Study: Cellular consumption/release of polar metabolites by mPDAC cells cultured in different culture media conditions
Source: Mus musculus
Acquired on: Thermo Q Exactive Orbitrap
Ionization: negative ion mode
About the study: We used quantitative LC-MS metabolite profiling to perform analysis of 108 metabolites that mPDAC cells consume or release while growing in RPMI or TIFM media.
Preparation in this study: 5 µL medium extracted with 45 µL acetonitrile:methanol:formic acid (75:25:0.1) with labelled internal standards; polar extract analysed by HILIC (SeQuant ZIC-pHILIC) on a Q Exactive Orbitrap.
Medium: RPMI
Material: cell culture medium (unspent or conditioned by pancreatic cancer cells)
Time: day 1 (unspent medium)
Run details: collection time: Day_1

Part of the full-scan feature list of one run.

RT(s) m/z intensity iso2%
725 467.145 1.7e4 -
726 614.104 3.8e4 -
726 423.940 1.7e4 -
727 692.083 3.9e4 -
727 865.184 1.8e4 -
729 254.884 2.0e5 -
729 221.033 1.4e5 -
729 137.942 6.5e4 -
729 350.097 5.9e4 -
729 224.918 4.3e4 -
729 122.010 2.8e4 -
729 167.015 1.9e4 -
730 276.104 1.1e5 -
730 219.564 7.1e4 -
730 236.990 3.5e4 -
730 256.881 1.9e4 -
731 231.943 7.1e4 -
731 149.010 5.2e4 -
731 115.004 4.9e4 -
731 325.187 4.3e4 -
731 330.864 4.1e4 -
731 638.096 3.3e4 -
731 485.137 3.2e4 -
731 124.002 2.8e4 -
731 264.910 2.3e4 -
731 118.999 2.3e4 -
731 107.935 1.9e4 -
731 167.958 1.9e4 -
731 220.025 1.7e4 -
732 310.011 2.7e4 -
732 134.866 2.2e4 -
732 127.949 1.8e4 -
733 188.094 5.6e4 -
733 155.948 2.9e4 -
733 236.955 2.2e4 -
735 94.993 4.2e4 -
735 139.977 2.2e4 -
735 380.908 1.8e4 -
736 298.120 9.8e4 -
736 154.063 3.6e4 -
